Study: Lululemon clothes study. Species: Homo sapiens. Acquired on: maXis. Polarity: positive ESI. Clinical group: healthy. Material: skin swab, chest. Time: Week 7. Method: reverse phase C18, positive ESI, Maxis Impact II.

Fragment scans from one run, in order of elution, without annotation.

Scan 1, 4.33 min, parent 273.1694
245.1380 (100);
273.1676 (40);
253.1029 (32);
139.1188 (29);
257.1713 (28);
237.1844 (27);
193.9313 (26);
227.1332 (25);
209.1241 (24);
212.9457 (22);
125.0993 (21);
152.1092 (21);
223.0629 (20);
145.0650 (19);
254.0987 (19);
259.0815 (19);
163.1131 (18);
193.0614 (18);
247.1378 (18);
222.1566 (15);
227.0962 (14);
246.1027 (12);
204.0578 (12)

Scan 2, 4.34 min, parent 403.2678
403.2661 (100);
196.1006 (9);
369.1254 (9);
269.1313 (9);
355.2509 (9);
107.0826 (8);
159.0817 (8);
227.1284 (8);
350.1868 (8);
373.1499 (8);
221.0806 (7);
401.1103 (7);
130.0977 (7);
237.1110 (7);
215.1456 (7);
249.0735 (7);
401.2100 (7);
167.1025 (6);
401.3536 (6);
208.1118 (6);
217.1453 (6);
220.1223 (6);
227.0544 (6);
247.1537 (6);
274.1222 (6);
349.1479 (6);
275.0594 (6);
385.1367 (6)

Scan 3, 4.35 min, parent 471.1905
471.1906 (100);
301.0966 (53);
263.0803 (26);
469.2450 (25);
227.1342 (22);
245.0684 (21);
453.2140 (18);
399.1663 (18);
351.1191 (17);
203.1515 (17);
309.1770 (17);
166.0179 (16);
209.0519 (16);
392.6638 (16);
105.0726 (15);
311.2499 (15);
425.1226 (15);
241.1389 (15);
99.0754 (14);
450.2596 (14);
149.0620 (14);
213.0883 (14);
333.8723 (14);
352.4114 (13);
453.1759 (13);
468.3032 (13);
469.2959 (13);
217.0837 (12)

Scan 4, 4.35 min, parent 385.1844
385.1809 (100);
160.1032 (25);
192.0778 (25);
340.2743 (25);
364.0352 (22);
193.0533 (21);
211.0988 (20);
108.0492 (19);
171.1035 (19);
182.0907 (19);
214.1799 (19);
261.0954 (19);
215.0492 (18);
242.9918 (18);
273.9014 (18);
200.0666 (17);
227.1294 (17);
255.1858 (17);
136.0636 (17);
173.0602 (17);
232.0752 (17);
298.9024 (16);
299.1641 (16);
275.1670 (15);
349.2632 (15);
358.1319 (15);
360.8354 (15);
136.0841 (15)

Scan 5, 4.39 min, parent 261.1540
261.1539 (100);
203.1143 (54);
232.1337 (41);
219.1421 (32);
139.1234 (30);
174.0910 (29);
232.0991 (29);
119.0858 (27);
229.0781 (27);
113.0637 (26);
235.1155 (26);
239.0926 (26);
95.0844 (25);
208.1431 (25);
217.1127 (24);
229.1323 (24);
231.0929 (21);
252.0994 (21);
253.0869 (21);
173.0468 (20);
237.0646 (20);
233.0102 (17);
232.8643 (15);
209.0664 (15);
215.0343 (13);
249.1014 (13)

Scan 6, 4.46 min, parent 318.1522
318.1507 (100);
200.0456 (44);
279.0399 (29);
219.0173 (28);
191.0381 (27);
111.0737 (25);
261.0323 (23);
280.0442 (19);
301.0768 (19);
161.0267 (19);
158.9953 (18);
163.0216 (16);
155.0312 (16);
163.1488 (16);
254.8803 (16);
146.0234 (15);
148.1297 (15);
205.0034 (15);
85.1040 (15);
131.0169 (15);
157.0237 (15);
255.0386 (15);
191.1404 (14);
201.0047 (14);
181.0864 (14);
117.0239 (13);
281.1566 (13);
203.1259 (13)

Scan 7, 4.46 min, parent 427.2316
427.2301 (100);
95.0476 (23);
425.2563 (13);
269.0712 (13);
275.1286 (12);
129.0639 (11);
279.1400 (11);
351.2160 (11);
397.1593 (11);
165.1261 (10);
365.1872 (10);
425.2171 (10);
193.0809 (10);
411.2468 (10);
255.0870 (9);
247.0628 (9);
289.1669 (9);
356.9794 (9);
357.0999 (9);
309.9266 (9);
325.9938 (9);
95.0768 (8);
244.1758 (8);
393.3743 (8);
83.0516 (8);
396.8895 (8);
296.1542 (7);
311.1268 (7)

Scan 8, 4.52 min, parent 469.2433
469.2410 (100);
267.1147 (30);
215.0432 (29);
111.0464 (25);
301.0752 (24);
133.0672 (22);
148.0860 (22);
281.1265 (22);
293.2142 (22);
137.0572 (21);
209.0579 (21);
151.0794 (21);
179.1114 (21);
224.0723 (21);
225.1139 (21);
314.9073 (20);
467.2428 (20);
390.1420 (19);
248.1031 (19);
391.8589 (19);
357.1638 (18);
461.7068 (18);
99.0298 (17);
121.1002 (17);
209.0809 (17);
212.1067 (17);
448.5158 (17);
178.1107 (17)

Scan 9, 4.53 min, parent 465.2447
465.2467 (100);
249.1059 (33);
245.1396 (28);
463.2720 (27);
463.2602 (22);
463.3043 (21);
109.0244 (20);
463.2436 (19);
268.1705 (16);
141.1298 (15);
269.1334 (15);
303.1852 (15);
274.1881 (15);
439.1937 (15);
143.0716 (14);
297.1257 (14);
305.1348 (14);
105.0672 (14);
225.1208 (14);
293.1905 (14);
115.0781 (13);
229.0814 (13);
323.8438 (13);
369.1828 (13);
149.1154 (13);
343.2305 (13);
195.1035 (12);
328.1585 (12)

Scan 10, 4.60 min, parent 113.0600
113.0594 (100);
112.9792 (13);
113.0913 (10);
113.3054 (3)

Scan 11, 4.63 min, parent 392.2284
113.0601 (100);
392.2250 (15);
114.0629 (14);
268.0988 (7);
116.9744 (7);
97.0992 (5);
343.1531 (5);
174.1255 (5);
255.1285 (5);
240.2272 (5);
283.1204 (5);
113.0958 (4);
207.1047 (4);
181.1214 (4);
374.2278 (4);
245.1416 (4);
201.1073 (4);
207.0817 (4);
294.2246 (4);
343.3191 (4);
352.9164 (4);
354.0733 (4);
202.1112 (4);
241.2503 (4);
138.9898 (3);
213.0941 (3);
335.2237 (3);
335.2747 (3)

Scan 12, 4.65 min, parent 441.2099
441.2086 (100);
240.1223 (29);
439.2341 (27);
137.1014 (27);
155.0608 (27);
328.6707 (26);
255.0678 (25);
97.0991 (25);
329.2197 (24);
123.1203 (23);
353.1105 (23);
269.1789 (21);
211.0696 (20);
228.0695 (20);
231.1293 (20);
439.1264 (20);
366.7871 (20);
387.1895 (20);
255.1918 (19);
324.1875 (19);
413.2048 (19);
420.8094 (19);
223.1401 (18);
372.1499 (18);
318.2805 (17);
225.0839 (16);
381.1122 (16);
416.2220 (16)

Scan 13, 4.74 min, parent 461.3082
461.3074 (100);
459.2296 (8);
275.1815 (7);
258.0984 (7);
339.3490 (6);
402.2396 (6);
441.1865 (6);
267.1539 (5);
459.2733 (5);
415.2154 (5);
97.0638 (5);
322.2079 (5);
338.2054 (5);
443.2091 (5);
223.0986 (4);
403.2587 (4);
424.2441 (4);
272.1572 (4);
217.1364 (4);
255.1602 (4);
295.8219 (4);
317.2370 (4);
417.1370 (4);
427.2849 (4);
444.2033 (4);
197.1226 (4);
313.2063 (4);
363.2110 (4)

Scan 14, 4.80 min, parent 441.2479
441.2430 (100);
330.2108 (17);
426.1907 (16);
410.2634 (15);
439.2830 (15);
111.1073 (14);
251.1994 (14);
288.1350 (13);
355.8779 (13);
357.9962 (13);
421.2511 (12);
90.0516 (12);
187.1310 (12);
321.7649 (12);
93.0680 (11);
137.1039 (11);
239.0591 (11);
239.1176 (11);
350.1942 (11);
410.0133 (10);
203.1293 (10);
373.0575 (10);
366.2461 (9);
177.0466 (9);
197.1394 (9);
245.1478 (9);
257.0693 (9);
273.1668 (9)

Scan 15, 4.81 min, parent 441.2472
441.2476 (100);
439.2499 (29);
399.7352 (21);
227.1210 (17);
299.0779 (17);
232.0781 (16);
332.6869 (15);
227.1051 (14);
226.1130 (13);
232.2237 (13);
295.1470 (13);
308.9562 (13);
433.1917 (13);
203.1315 (13);
423.2357 (13);
309.1383 (12);
328.9633 (12);
331.1558 (12);
213.1115 (11);
269.0908 (11);
109.0638 (11);
181.1186 (10);
229.0903 (10);
294.1391 (10);
125.0971 (10);
423.3504 (10);
391.3270 (10);
127.0806 (9)

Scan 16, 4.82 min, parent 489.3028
489.3003 (100);
487.3178 (35);
468.5702 (20);
429.2801 (18);
315.0840 (17);
411.1511 (17);
343.1602 (16);
447.1672 (16);
277.1771 (16);
456.9778 (15);
471.5148 (15);
244.0389 (15);
293.0233 (14);
230.2039 (14);
387.1348 (13);
84.0564 (13);
389.2497 (13);
394.1132 (13);
457.1396 (13);
473.2894 (13);
133.1017 (12);
263.1620 (12);
342.0323 (12);
453.2561 (12);
261.1403 (12);
270.1797 (12);
317.2902 (12);
425.2989 (12)

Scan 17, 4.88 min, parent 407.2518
407.2533 (100);
389.2468 (38);
390.2467 (22);
347.2452 (21);
118.0927 (19);
125.0972 (18);
167.1257 (18);
145.0603 (16);
121.0437 (16);
205.1917 (16);
343.1456 (15);
182.1224 (15);
187.1255 (15);
133.0834 (14);
224.9288 (14);
157.1267 (14);
212.0952 (14);
141.1298 (13);
389.1595 (13);
185.0771 (13);
329.2344 (13);
333.2067 (13);
109.0951 (12);
240.0639 (12);
331.2140 (12);
389.1900 (12);
140.0412 (12);
157.1011 (12)

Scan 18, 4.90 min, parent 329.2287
329.2301 (100);
320.1842 (21);
252.0080 (19);
199.0003 (16);
224.2363 (16);
259.1200 (16);
231.0356 (15);
175.0042 (14);
209.0493 (14);
311.2322 (14);
327.7184 (14);
125.0615 (14);
258.8764 (14);
264.1093 (14);
293.2141 (14);
221.1012 (13);
98.9882 (13);
291.1140 (12);
297.9046 (12);
310.2492 (12);
268.2617 (11);
297.0425 (11);
312.9138 (11);
95.0437 (10);
123.0983 (10);
186.0482 (10);
224.0664 (10);
310.9090 (10)

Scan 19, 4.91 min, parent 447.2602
227.1227 (100);
429.2463 (90);
245.1385 (86);
133.0649 (61);
213.1163 (53);
231.1221 (48);
135.0803 (44);
218.0647 (41);
394.8885 (38);
157.0886 (36);
189.1120 (36);
217.1497 (35);
272.0981 (35);
273.1593 (35);
428.3394 (33);
416.2466 (31);
271.1200 (31);
321.8362 (31);
430.2126 (31);
248.8848 (30);
313.1921 (30);
337.2063 (30);
203.1344 (29);
233.1137 (29);
297.1410 (29);
121.0433 (28);
381.1747 (28);
445.3372 (28)

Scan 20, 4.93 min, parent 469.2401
469.2408 (100);
467.2614 (28);
405.1402 (23);
454.1764 (23);
425.0851 (20);
181.0890 (19);
225.1287 (19);
151.1062 (18);
371.1951 (18);
328.8439 (18);
227.0511 (17);
421.1894 (17);
136.1215 (16);
119.0815 (15);
244.0636 (15);
451.2167 (15);
190.1175 (14);
261.0822 (14);
273.1854 (14);
291.2055 (14);
295.1628 (14);
346.1806 (14);
365.1413 (14);
380.1254 (14);
397.3138 (14);
435.2207 (14);
111.0778 (14);
149.0982 (14)

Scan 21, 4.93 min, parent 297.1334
133.0639 (100);
183.1180 (31);
189.0892 (26);
241.8938 (24);
111.0422 (22);
117.0539 (22);
279.2364 (22);
112.0496 (21);
189.1302 (21);
243.2150 (19);
103.0491 (19);
249.1674 (18);
277.1836 (15);
134.0661 (14);
118.0601 (13);
181.1533 (13);
101.0634 (11)

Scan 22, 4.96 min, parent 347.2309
347.2326 (100);
285.2012 (20);
239.9433 (19);
253.1630 (17);
121.1067 (16);
181.0729 (16);
345.2141 (16);
159.1167 (15);
278.1093 (14);
205.1059 (14);
273.0974 (14);
109.0679 (13);
162.1277 (13);
289.2141 (12);
261.0692 (12);
279.8523 (12);
330.2248 (12);
311.2003 (11);
277.1769 (10);
99.0832 (10);
207.1731 (10);
345.2992 (10);
287.1985 (9);
299.1292 (9);
331.0215 (8);
286.2144 (8);
303.1553 (8);
303.1830 (7)

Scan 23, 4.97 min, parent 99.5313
90.5245 (100)

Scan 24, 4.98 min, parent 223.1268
223.1298 (100);
202.1022 (89);
174.0884 (64);
203.1086 (35);
145.0697 (34);
147.1133 (30);
154.0751 (30);
119.0858 (27);
194.1142 (27);
188.1482 (20);
173.0782 (13);
213.2334 (11)

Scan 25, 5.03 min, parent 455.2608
455.2610 (100);
239.1230 (26);
295.1629 (15);
290.1121 (10);
313.1142 (10);
402.1871 (10);
353.1851 (10);
175.1146 (10);
217.1449 (10);
317.1337 (10);
107.0433 (9);
145.0961 (9);
222.1030 (9);
173.8729 (9);
192.0829 (9);
169.1266 (8);
240.1283 (8);
355.2202 (8);
394.9552 (8);
430.4392 (8);
435.2786 (8);
171.1371 (8);
243.1186 (8);
260.0854 (8);
372.8107 (8);
425.9270 (8);
205.1172 (8);
249.1201 (8)

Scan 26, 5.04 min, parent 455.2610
455.2623 (100);
239.1272 (13);
295.1553 (10);
453.2453 (9);
183.1021 (8);
272.1016 (8);
437.0263 (8);
163.1362 (7);
276.1935 (7);
300.1536 (7);
407.1194 (7);
395.2556 (6);
418.2566 (6);
171.0957 (6);
278.1629 (6);
212.0982 (6);
250.1559 (6);
422.2451 (6);
453.1930 (6);
371.1906 (6);
452.0866 (6);
395.0273 (5);
217.1478 (5);
239.1701 (5);
304.9546 (5);
387.9742 (5);
217.1072 (5);
269.1270 (5)

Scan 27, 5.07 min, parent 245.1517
245.1527 (100);
169.1400 (17);
97.1071 (14);
187.1475 (12);
209.0668 (12);
230.1015 (12);
199.1692 (11);
187.0957 (6);
211.8026 (3)

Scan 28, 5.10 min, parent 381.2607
381.2608 (100);
145.0844 (20);
321.1474 (20);
131.0079 (19);
347.2587 (19);
148.1250 (17);
352.0827 (17);
379.2438 (16);
167.1103 (15);
154.0954 (14);
316.8401 (14);
261.1341 (14);
345.1925 (14);
123.0454 (13);
216.1400 (13);
293.1736 (13);
271.1268 (13);
371.1983 (13);
379.2102 (12);
181.1348 (11);
245.1386 (11);
336.2163 (11);
379.7223 (11);
347.1341 (11);
239.0685 (10);
254.8742 (10);
303.1628 (10);
318.2419 (10)

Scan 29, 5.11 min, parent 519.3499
519.3486 (100);
517.3271 (10);
450.2555 (9);
417.7313 (8);
329.2020 (8);
208.1377 (8);
321.8472 (8);
516.5053 (7);
213.1203 (7);
243.1502 (7);
371.7126 (7);
398.1127 (7);
95.0496 (6);
274.1717 (6);
291.1584 (6);
292.1447 (6);
363.1771 (6);
109.1013 (6);
238.9545 (6);
507.4752 (6);
125.0594 (6);
335.2092 (6);
231.0085 (5);
285.1479 (5);
302.3138 (5);
167.1051 (5);
393.2403 (5);
501.3165 (5)

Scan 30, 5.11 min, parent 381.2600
381.2623 (100);
379.2382 (38);
95.0924 (33);
365.1722 (32);
164.0736 (31);
189.0237 (28);
135.0017 (25);
211.1335 (25);
227.1205 (25);
167.0691 (23);
341.8669 (23);
379.2955 (23);
181.0839 (22);
277.2204 (22);
155.1429 (22);
340.2890 (22);
363.6706 (22);
96.0912 (21);
217.1454 (21);
99.0457 (20);
175.0675 (19);
223.1166 (19);
283.1740 (19);
327.0592 (19);
183.0239 (18);
379.1930 (18);
182.1359 (17);
331.0003 (17)

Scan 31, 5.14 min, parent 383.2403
383.2382 (100);
381.2565 (28);
344.4191 (11);
121.0563 (10);
173.0652 (10);
293.1833 (9);
289.0922 (9);
319.1621 (9);
363.0551 (9);
329.1835 (8);
243.1933 (8);
354.2115 (8);
264.0607 (8);
126.0522 (7);
269.1266 (7);
341.1892 (7);
365.1565 (7);
174.9935 (7);
237.1046 (7);
339.1984 (7);
374.1850 (7);
209.1442 (7);
311.2390 (7);
280.9294 (7);
264.1998 (6);
308.2109 (6);
378.2601 (6);
182.0631 (6)

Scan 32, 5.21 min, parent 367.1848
367.1846 (100);
165.0487 (68);
268.2642 (20);
365.1962 (15);
166.0505 (12);
348.6906 (10);
219.0070 (10);
118.0734 (9);
197.1256 (9);
270.8680 (9);
310.6637 (9);
301.1482 (9);
170.0814 (9);
106.0733 (8);
250.1623 (8);
365.1344 (8);
211.0989 (8);
240.2370 (8);
365.2562 (8);
133.1203 (8);
259.1171 (8);
167.0460 (7);
124.1236 (7);
164.0456 (7);
356.1676 (7);
217.1484 (7);
159.1045 (7);
125.0238 (6)

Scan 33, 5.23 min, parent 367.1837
367.1861 (100);
268.2639 (47);
165.0495 (31);
166.0522 (9);
290.8460 (8);
129.0686 (8);
211.2089 (8);
209.0467 (7);
365.2355 (7);
164.0389 (6);
250.1277 (6);
235.0855 (6);
319.3549 (6);
99.0894 (6);
105.0666 (5);
365.1805 (5);
187.1067 (5);
193.1891 (5);
305.1782 (5);
98.9844 (5);
167.0409 (4);
202.0575 (4);
259.0498 (4);
153.0910 (4);
203.1388 (4);
268.1968 (4);
269.2676 (4);
269.2023 (4)

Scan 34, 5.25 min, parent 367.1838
367.1842 (100);
165.0489 (45);
268.2677 (19);
116.1230 (11);
300.8923 (10);
357.8606 (8);
168.0770 (8);
275.1982 (8);
348.2554 (8);
117.0864 (8);
365.1974 (7);
147.1184 (7);
207.1362 (7);
167.0431 (7);
302.1580 (7);
164.0392 (7);
269.0224 (6);
161.0950 (6);
168.0486 (6);
360.6841 (6);
95.0826 (6);
267.1768 (6);
147.0845 (6);
349.2000 (6);
119.0816 (5);
177.1341 (5);
268.2249 (5);
191.1075 (5)

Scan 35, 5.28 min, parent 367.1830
367.1840 (100);
165.0496 (48);
159.1270 (23);
233.1595 (23);
365.2170 (22);
116.1166 (21);
302.1130 (20);
357.1716 (20);
240.2368 (20);
118.0928 (19);
115.1102 (18);
147.0827 (18);
209.1560 (17);
315.1515 (17);
150.0654 (17);
173.1965 (17);
360.3665 (17);
239.1731 (16);
329.2562 (16);
237.1631 (15);
347.2490 (15);
107.0744 (15);
285.0975 (15);
338.1727 (15);
226.0413 (14);
338.8652 (14);
215.1807 (14);
176.1390 (13)

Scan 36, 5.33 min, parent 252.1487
252.1480 (100);
203.1132 (51);
231.1239 (30);
174.0899 (29);
249.1026 (19);
173.0454 (14);
195.1257 (14);
175.0990 (12);
210.1189 (12);
221.9252 (12);
174.9252 (12);
202.0988 (11);
109.0992 (11);
203.0944 (11);
145.0675 (11);
171.0331 (10);
173.0811 (10);
234.9519 (10);
230.0771 (10);
248.0843 (10);
249.0451 (10);
95.0884 (9);
212.9138 (9);
244.1261 (9);
151.1175 (9);
183.0965 (9);
187.0593 (9);
231.0886 (9)

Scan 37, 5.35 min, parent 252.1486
252.1501 (100);
203.1130 (26);
231.1241 (23);
93.0719 (16);
174.0878 (16);
234.9541 (13);
177.0706 (10);
232.0965 (9);
158.0737 (9);
177.1262 (9);
233.1961 (9);
121.0675 (9);
204.1121 (9);
96.0756 (8);
125.0973 (8);
173.0524 (8);
249.1081 (7);
235.1648 (7);
161.0167 (7);
143.0860 (7);
173.0341 (7);
78.9953 (6);
231.0867 (6);
209.0740 (6);
235.1190 (6);
247.0849 (6);
193.1420 (6);
195.0702 (6)

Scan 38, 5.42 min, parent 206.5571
105.0355 (100);
195.0491 (26);
124.0637 (22);
160.9900 (21);
173.0237 (20);
197.0139 (19);
204.0525 (17);
196.8685 (15);
183.0267 (12);
178.9811 (11);
201.0087 (6)

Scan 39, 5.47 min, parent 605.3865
605.3888 (100);
359.2534 (17);
390.6689 (16);
603.4118 (16);
415.2392 (16);
603.3277 (16);
269.2114 (15);
337.1949 (14);
484.5369 (14);
288.1076 (13);
511.0470 (13);
567.3515 (13);
474.2295 (13);
175.0751 (13);
307.1418 (13);
245.1336 (12);
293.2002 (12);
341.1302 (12);
537.7781 (12);
279.1696 (12);
299.2773 (12);
337.1049 (12);
585.3656 (12);
137.1293 (11);
251.0886 (11);
333.1698 (11);
375.8469 (11);
457.2327 (11)

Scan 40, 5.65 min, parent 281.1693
281.1714 (100);
203.1104 (47);
249.1015 (17);
191.0605 (12);
231.0871 (11);
261.1500 (11);
246.1403 (10);
274.1287 (10);
252.1421 (9);
183.0966 (9);
187.0683 (9);
251.1205 (9);
251.1615 (9);
174.0900 (8);
204.1120 (8);
105.0338 (8);
185.9125 (8);
186.9076 (8);
123.1116 (8);
133.0122 (7);
171.0253 (7);
179.1221 (7);
263.9218 (7);
149.0230 (6);
260.1465 (6);
95.0457 (6);
247.0847 (6);
236.2041 (5)

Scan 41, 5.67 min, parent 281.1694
281.1701 (100);
203.1120 (30);
174.0937 (16);
231.0912 (9);
202.1080 (9);
181.1211 (8);
232.1234 (7);
247.1596 (7);
183.0975 (7);
232.0900 (7);
249.1002 (7);
95.0475 (6);
174.0516 (6);
260.1532 (6);
145.0625 (6);
194.1031 (6);
267.0917 (6);
133.0637 (6);
273.1072 (6);
109.1011 (5);
252.1532 (5);
185.1010 (5);
203.0093 (5);
173.0442 (5);
205.1144 (5);
213.0735 (5);
245.1131 (5);
151.0278 (5)

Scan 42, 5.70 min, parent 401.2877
401.2883 (100);
386.3199 (6);
272.9164 (6);
278.1326 (5);
287.1282 (5);
382.3144 (5);
339.1433 (5);
351.0328 (4);
371.3704 (4);
243.1311 (4);
282.1356 (4);
135.1149 (4);
215.0811 (4);
271.2050 (4);
367.3288 (4);
316.1204 (3);
391.0194 (3);
392.2214 (3);
204.9633 (3);
399.2771 (3);
399.7348 (3);
329.1762 (3);
331.2389 (3);
281.2532 (3);
381.2988 (3);
153.0488 (3);
217.2008 (2);
382.1508 (2)

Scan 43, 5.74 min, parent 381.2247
381.2257 (100);
379.3067 (11);
379.2005 (9);
275.1913 (8);
276.1866 (8);
211.0986 (8);
315.2112 (7);
89.0584 (7);
142.9358 (7);
240.1471 (7);
295.2740 (7);
172.1130 (6);
191.1431 (6);
195.0366 (6);
257.1234 (6);
335.1432 (6);
341.0863 (5);
379.2408 (5);
209.1558 (5);
352.0000 (5);
133.0879 (5);
98.1084 (4);
187.1118 (4);
319.0982 (4);
351.1449 (4);
281.7680 (4);
287.1520 (4);
338.1284 (4)

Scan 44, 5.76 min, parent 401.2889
401.2886 (100);
182.9994 (13);
133.0878 (13);
399.2675 (12);
205.1830 (11);
155.1302 (11);
263.0099 (11);
382.7624 (11);
255.0805 (10);
317.1800 (10);
381.1861 (10);
399.3224 (9);
399.2374 (9);
363.1500 (9);
164.9980 (8);
127.1120 (7);
282.2360 (7);
366.2609 (7);
123.1026 (7);
190.0159 (7);
351.2045 (7);
380.9839 (7);
386.1908 (7);
115.9577 (7);
251.1518 (7);
188.0745 (6);
238.0315 (6);
259.1711 (6)

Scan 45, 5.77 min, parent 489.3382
489.3374 (100);
285.1845 (15);
98.1044 (14);
309.1556 (14);
356.1744 (14);
181.1185 (13);
391.8193 (13);
315.2076 (13);
469.1261 (12);
473.3194 (12);
480.7484 (12);
163.0393 (11);
185.1347 (11);
482.3084 (11);
255.1473 (11);
326.2130 (11);
359.2236 (11);
487.1269 (11);
357.2275 (10);
413.2695 (10);
260.2334 (10);
419.1768 (10);
465.1533 (10);
137.0618 (9);
190.1669 (9);
217.1538 (9);
279.1332 (9);
421.1362 (9)

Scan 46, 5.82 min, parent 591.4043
591.4091 (100);
275.1213 (24);
405.1714 (18);
589.2866 (17);
233.1192 (16);
293.1691 (16);
337.6846 (15);
267.0587 (14);
317.2065 (14);
355.0509 (14);
551.4498 (14);
417.2986 (14);
457.0788 (14);
135.0406 (13);
172.1099 (13);
305.1622 (13);
320.2404 (13);
213.1051 (13);
277.0945 (13);
321.1819 (13);
456.7340 (13);
488.1418 (13);
566.3123 (13);
199.0588 (12);
204.1114 (12);
323.1944 (12);
479.2596 (12);
161.0571 (12)

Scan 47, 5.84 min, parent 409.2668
409.2650 (100);
407.2412 (27);
369.1593 (25);
285.1475 (22);
370.9982 (22);
367.1536 (21);
406.7612 (19);
388.2442 (19);
391.1337 (19);
391.1770 (18);
99.0793 (18);
335.2123 (18);
271.1198 (17);
175.1331 (17);
193.1942 (16);
191.0577 (15);
312.1883 (15);
264.1933 (14);
349.2256 (14);
329.1907 (14);
384.1116 (14);
81.0313 (13);
371.1670 (13);
225.1526 (12);
323.0662 (12);
376.0826 (12);
117.0884 (11);
269.1821 (11)

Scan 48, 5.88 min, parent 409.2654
409.2642 (100);
407.2541 (31);
407.1842 (30);
291.1377 (17);
255.1633 (16);
281.1699 (16);
388.8843 (16);
206.1041 (14);
117.0797 (14);
385.2172 (14);
389.1396 (13);
347.1707 (13);
367.1498 (13);
369.1442 (13);
376.1562 (13);
365.1339 (12);
359.2103 (12);
368.3144 (12);
406.7814 (12);
127.0043 (11);
189.0372 (11);
254.1527 (11);
317.0489 (11);
368.1501 (10);
391.2599 (10);
203.1116 (10);
385.1664 (10);
407.2972 (10)

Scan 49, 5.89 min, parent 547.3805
547.3816 (100);
545.3499 (13);
545.2709 (9);
395.2050 (8);
514.8768 (8);
330.2070 (7);
112.0813 (7);
500.9282 (7);
133.0672 (7);
91.0502 (6);
213.0852 (6);
169.1216 (6);
537.1414 (6);
181.1239 (6);
467.2433 (6);
161.1985 (5);
268.2420 (5);
309.2013 (5);
310.1755 (5);
433.3077 (5);
479.9935 (5);
512.8363 (5);
98.0985 (5);
197.0806 (5);
515.6136 (5);
217.0777 (5);
329.2162 (5);
356.1107 (5)

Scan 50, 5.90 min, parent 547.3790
547.3818 (100);
545.3525 (12);
360.1886 (9);
509.0328 (8);
219.1807 (8);
431.2856 (8);
170.0890 (7);
517.2385 (7);
531.3694 (7);
271.1332 (7);
417.2794 (7);
531.1124 (6);
387.2054 (6);
189.1112 (6);
285.2386 (6);
321.1900 (6);
347.2228 (6);
395.0270 (6);
410.1988 (6);
545.4647 (5);
285.0670 (5);
123.1182 (5);
330.2071 (5);
333.1266 (5);
372.8882 (5);
488.3060 (5);
297.1283 (5);
403.2451 (5)

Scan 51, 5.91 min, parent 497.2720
497.2761 (100);
281.1300 (51);
295.1501 (43);
239.1268 (41);
421.3614 (40);
381.2331 (37);
153.0883 (36);
267.0855 (34);
325.6991 (34);
356.1635 (31);
463.3559 (31);
155.0634 (30);
287.1589 (30);
326.9042 (30);
480.3559 (30);
495.3214 (29);
245.1321 (28);
311.2006 (27);
415.2560 (27);
439.3271 (27);
171.0800 (26);
193.1445 (26);
220.9325 (26);
313.1640 (26);
291.2160 (26);
259.1693 (25);
114.0889 (24);
159.1168 (24)
